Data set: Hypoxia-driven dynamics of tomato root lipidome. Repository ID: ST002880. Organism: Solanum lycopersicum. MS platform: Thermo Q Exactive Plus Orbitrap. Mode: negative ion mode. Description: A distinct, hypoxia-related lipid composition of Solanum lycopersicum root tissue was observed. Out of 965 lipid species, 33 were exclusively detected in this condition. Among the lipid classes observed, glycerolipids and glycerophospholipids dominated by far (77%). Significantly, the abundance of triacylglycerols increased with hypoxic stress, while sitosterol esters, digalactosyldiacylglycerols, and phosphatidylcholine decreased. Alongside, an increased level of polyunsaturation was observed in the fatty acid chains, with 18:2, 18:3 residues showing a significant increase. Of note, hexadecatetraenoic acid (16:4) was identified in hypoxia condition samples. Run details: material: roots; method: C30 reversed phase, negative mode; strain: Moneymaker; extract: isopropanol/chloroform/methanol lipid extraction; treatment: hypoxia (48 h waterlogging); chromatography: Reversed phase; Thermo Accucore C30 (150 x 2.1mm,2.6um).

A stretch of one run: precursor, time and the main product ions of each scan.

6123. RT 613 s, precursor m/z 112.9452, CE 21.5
59.0487;0.011
68.9942;1.000

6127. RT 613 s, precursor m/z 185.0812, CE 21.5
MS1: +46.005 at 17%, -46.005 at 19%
59.0124;0.078
109.0732;0.062
123.0800;0.091
125.0959;0.188
140.8987;0.281
141.0547;0.062
141.0908;1.000
156.8941;0.467
185.0808;0.610

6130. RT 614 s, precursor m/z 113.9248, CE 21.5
59.0486;0.032
68.9942;1.000
69.9975;0.902
85.0876;0.023
97.9298;0.135
113.9248;0.999

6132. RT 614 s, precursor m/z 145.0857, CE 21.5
83.0489;0.058
99.0800;0.030
99.9242;0.062
100.9321;0.430
101.0594;0.084
101.9322;0.053
115.9193;1.000
116.9194;0.105
116.9272;0.044
145.0861;0.053

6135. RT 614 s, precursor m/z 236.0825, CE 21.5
51.0710;0.088
87.9237;0.131
91.9297;0.274
103.9185;0.316
105.0647;0.104
174.0090;0.278
176.0244;0.547
178.0396;1.000
190.0844;0.091
236.0832;0.169

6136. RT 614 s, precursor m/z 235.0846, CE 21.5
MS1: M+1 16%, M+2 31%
70.0801;1.000
89.9239;0.114
90.9321;0.208
95.9191;0.104
102.9320;0.108
103.9185;0.112
122.0147;0.087
145.0159;0.407
146.9587;0.294
174.0978;0.123
178.0403;0.096

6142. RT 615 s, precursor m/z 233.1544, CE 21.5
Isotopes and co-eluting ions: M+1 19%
71.0974;0.034
71.1016;0.013
78.0094;0.008
83.0486;0.018
99.0858;0.007
159.0648;0.010
170.0653;0.008
188.9411;0.013
233.1540;1.000

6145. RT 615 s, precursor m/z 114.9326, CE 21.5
52.9967;0.030
68.9942;0.294
71.0487;0.042
97.9297;0.087
99.9243;0.688
114.9327;1.000

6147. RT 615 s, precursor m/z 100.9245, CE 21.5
64.9995;0.017
89.0906;0.017
100.9245;1.000

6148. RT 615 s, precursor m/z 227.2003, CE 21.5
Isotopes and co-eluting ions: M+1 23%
80.8893;0.033
112.9842;0.214
173.0015;0.029
209.1165;0.045
213.1424;0.031
227.2013;1.000

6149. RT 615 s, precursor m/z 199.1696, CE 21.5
96.9247;0.276
110.9412;0.178
127.1117;0.104
148.0239;0.133
152.9153;0.125
153.0912;0.117
155.0697;0.171
155.1072;0.530
156.8934;0.308
199.1695;1.000

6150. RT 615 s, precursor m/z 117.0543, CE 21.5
73.0279;0.099
99.9243;1.000
100.9244;0.131

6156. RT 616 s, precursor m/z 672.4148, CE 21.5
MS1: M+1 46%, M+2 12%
100.9321;0.175
115.9193;0.419
116.9270;0.011
158.9743;1.000

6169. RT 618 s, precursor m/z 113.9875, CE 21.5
57.0326;0.027
59.0486;0.030
68.9942;1.000
69.9976;0.841
97.9298;0.203
113.9878;0.163

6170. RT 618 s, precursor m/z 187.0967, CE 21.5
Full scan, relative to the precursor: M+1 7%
59.0122;0.012
84.0469;0.011
113.9247;0.023
115.9189;0.021
116.9268;0.015
125.0592;0.020
125.0958;0.500
126.0990;0.027
135.8984;0.011
142.8962;0.057
143.0700;0.016
143.8976;0.072
148.0671;0.012
158.8921;0.065
159.8927;0.101
169.0860;0.026
187.0968;1.000

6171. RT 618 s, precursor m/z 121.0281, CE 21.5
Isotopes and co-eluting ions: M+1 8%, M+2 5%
70.9009;0.130
94.0282;0.064
121.0281;1.000

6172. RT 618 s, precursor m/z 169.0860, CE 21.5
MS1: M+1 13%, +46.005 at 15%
53.9509;0.034
71.0485;0.095
97.0642;0.035
123.0800;0.052
125.0593;0.094
125.0958;1.000
151.9235;0.037
153.0861;0.032
169.0860;0.410

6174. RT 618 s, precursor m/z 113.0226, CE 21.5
68.9942;1.000

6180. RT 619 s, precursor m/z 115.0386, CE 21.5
59.0118;0.019
68.9942;0.162
70.9967;0.070
71.0010;0.032
97.9297;0.084
99.9243;1.000

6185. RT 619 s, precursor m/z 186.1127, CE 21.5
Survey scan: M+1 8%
72.8994;0.020
96.8839;0.023
125.0958;0.692
142.8966;0.081
158.8920;0.169
186.1127;1.000

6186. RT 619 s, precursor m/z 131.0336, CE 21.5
53.0010;0.066
85.0644;0.259
87.0436;0.497
99.9181;0.064
99.9244;0.280
113.0233;0.090
113.9249;1.000
131.0337;0.218

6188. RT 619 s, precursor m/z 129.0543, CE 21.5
71.0598;0.559
71.0639;0.646
85.0280;1.000
91.9172;0.205
99.9244;0.616
101.0228;0.542
129.0541;0.428

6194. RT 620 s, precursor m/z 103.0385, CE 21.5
57.0330;0.449
59.0122;0.049
59.0487;0.069
68.9704;1.000
68.9746;0.146
99.9242;0.066
100.9246;0.177
103.0385;0.160

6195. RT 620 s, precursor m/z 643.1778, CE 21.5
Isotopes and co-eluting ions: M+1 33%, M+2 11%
52.9842;0.060
100.9321;0.137
115.9193;0.466
141.9507;0.050
158.9744;1.000
196.8608;0.056
253.1291;0.059
263.1912;0.061
342.1242;0.060
358.1167;0.054
389.4368;0.065

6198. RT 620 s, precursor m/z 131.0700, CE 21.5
53.9709;0.074
69.0337;0.064
85.0643;0.241
87.0435;0.508
99.9243;0.461
109.9317;0.068
113.9247;1.000
131.0702;0.306

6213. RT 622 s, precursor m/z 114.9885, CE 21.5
68.9942;0.217
69.0337;0.112
69.0378;0.391
97.9300;0.119
99.9242;1.000

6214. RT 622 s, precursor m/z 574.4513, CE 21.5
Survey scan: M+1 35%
114.9576;0.013
574.4509;1.000

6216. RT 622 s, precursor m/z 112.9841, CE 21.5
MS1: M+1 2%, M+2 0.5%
59.0487;0.011
68.9942;1.000
112.9842;0.105

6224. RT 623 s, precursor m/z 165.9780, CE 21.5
68.9529;0.033
122.0597;0.043
123.0806;0.031
165.9780;1.000

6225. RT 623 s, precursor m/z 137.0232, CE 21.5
93.0332;0.932
97.0090;0.100
137.0234;1.000

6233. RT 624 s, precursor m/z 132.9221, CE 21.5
100.9322;0.079
115.9193;1.000
116.9193;0.053
132.9221;0.199

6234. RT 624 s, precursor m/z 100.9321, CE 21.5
99.9243;0.343
100.9018;0.006
100.9245;0.367
100.9321;1.000
100.9658;0.011
101.0229;0.006

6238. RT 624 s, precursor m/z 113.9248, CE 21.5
52.8998;0.015
59.0488;0.013
68.9942;0.499
69.9976;0.437
84.0032;0.013
97.9300;0.122
113.9248;1.000

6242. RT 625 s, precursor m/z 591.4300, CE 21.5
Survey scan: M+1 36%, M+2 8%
77.0153;0.014
257.2120;1.000
333.2100;0.105
508.1412;0.016
591.4299;0.361

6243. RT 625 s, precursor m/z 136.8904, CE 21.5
93.0331;0.268
101.0403;0.032
111.8633;0.028
136.8905;1.000

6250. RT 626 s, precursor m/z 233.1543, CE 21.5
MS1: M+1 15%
70.9024;0.016
70.9067;0.026
83.0487;0.013
97.0632;0.007
159.0650;0.020
161.9757;0.007
188.9413;0.018
233.1540;1.000

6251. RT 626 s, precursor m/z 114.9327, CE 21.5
54.9279;0.018
68.9942;0.181
69.9978;0.020
71.0485;0.037
97.9298;0.140
99.9243;0.725
114.9326;1.000

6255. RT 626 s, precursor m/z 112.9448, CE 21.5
59.0487;0.012
68.9942;1.000

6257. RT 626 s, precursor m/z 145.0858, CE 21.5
70.0301;0.011
83.0487;0.043
99.0801;0.029
99.9243;0.050
100.9321;0.602
101.0592;0.053
101.9322;0.085
115.9193;1.000
116.9194;0.146
116.9273;0.033
118.9801;0.013
145.0859;0.032

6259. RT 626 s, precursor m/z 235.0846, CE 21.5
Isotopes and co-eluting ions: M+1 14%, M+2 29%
90.9319;0.374
102.9320;0.312
106.9272;0.297
114.8392;0.171
121.9152;0.182
128.9843;0.204
145.0155;1.000
145.9301;0.157
146.9584;0.525
178.0403;0.204
220.8683;0.159
235.0826;0.221

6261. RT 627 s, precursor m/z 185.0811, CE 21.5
87.0067;0.055
123.0799;0.064
125.0954;0.179
138.8896;0.061
140.8986;0.677
141.0908;0.774
156.8935;1.000
185.0811;0.643

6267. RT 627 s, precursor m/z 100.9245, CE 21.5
68.0632;0.013
100.9245;1.000

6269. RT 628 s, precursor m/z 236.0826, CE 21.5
52.0707;0.109
62.0289;0.089
87.9240;0.199
91.9299;0.238
102.0597;0.092
103.9188;0.316
145.9292;0.130
146.9376;0.109
174.0086;0.287
176.0246;0.667
178.0403;1.000
194.0362;0.114
236.0836;0.214

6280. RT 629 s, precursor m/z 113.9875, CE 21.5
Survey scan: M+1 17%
66.9875;0.029
68.9942;1.000
69.9976;0.868
97.9300;0.141
105.1168;0.024
113.9875;0.219

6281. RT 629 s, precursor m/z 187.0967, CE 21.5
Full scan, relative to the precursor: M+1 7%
68.9888;0.357
116.9274;0.015
125.0591;0.023
125.0957;0.514
126.0993;0.018
142.8968;0.067
143.0701;0.022
143.8977;0.107
158.8920;0.146
159.8927;0.151
187.0967;1.000

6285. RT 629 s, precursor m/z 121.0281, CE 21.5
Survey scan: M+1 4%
69.8201;0.311
79.3024;0.025
94.0283;0.060
121.0281;1.000

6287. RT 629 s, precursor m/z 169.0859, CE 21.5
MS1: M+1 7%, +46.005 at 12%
71.0486;0.092
97.0641;0.050
123.0802;0.049
125.0595;0.078
125.0958;1.000
169.0859;0.380

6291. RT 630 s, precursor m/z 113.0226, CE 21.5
59.0486;0.012
68.9942;1.000

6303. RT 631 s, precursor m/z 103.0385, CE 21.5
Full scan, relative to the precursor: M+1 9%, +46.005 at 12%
57.0330;1.000
59.0486;0.308
71.0625;0.506
100.9242;0.407
103.0384;0.473

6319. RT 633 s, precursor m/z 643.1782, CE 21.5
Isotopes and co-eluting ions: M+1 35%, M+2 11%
100.9320;0.186
115.9193;0.466
158.9744;1.000
175.7859;0.029
245.1012;0.029
399.1754;0.035
419.3425;0.035
446.8348;0.035

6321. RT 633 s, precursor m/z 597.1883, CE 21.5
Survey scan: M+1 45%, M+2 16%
68.1014;0.027
100.9320;0.156
112.9842;0.126
115.9193;0.453
129.9226;0.029
158.9743;1.000
180.1199;0.026

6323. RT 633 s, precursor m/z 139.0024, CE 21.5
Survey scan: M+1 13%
96.9580;0.362
99.0410;0.345
111.0072;0.803
139.0026;1.000

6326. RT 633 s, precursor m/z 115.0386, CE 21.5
68.9942;0.288
97.9299;0.128
99.9242;1.000

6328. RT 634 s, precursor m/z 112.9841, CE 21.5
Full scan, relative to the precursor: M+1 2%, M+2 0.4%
59.0486;0.013
68.9942;1.000
112.9842;0.097

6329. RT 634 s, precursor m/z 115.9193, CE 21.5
99.9243;0.109
115.9193;1.000

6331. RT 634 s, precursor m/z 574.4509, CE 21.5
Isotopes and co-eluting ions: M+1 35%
63.8258;0.010
63.8293;0.057
97.2683;0.012
574.4507;1.000

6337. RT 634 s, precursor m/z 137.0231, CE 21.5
92.0473;0.134
93.0329;1.000
108.0197;0.216
137.0233;0.922

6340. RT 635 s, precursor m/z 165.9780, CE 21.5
116.9272;0.048
127.8734;0.027
165.9780;1.000

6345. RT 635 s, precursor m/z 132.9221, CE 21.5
100.9321;0.073
115.9193;1.000
116.9194;0.042
132.9221;0.190

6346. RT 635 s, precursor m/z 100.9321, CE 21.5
77.9166;0.006
100.9321;1.000
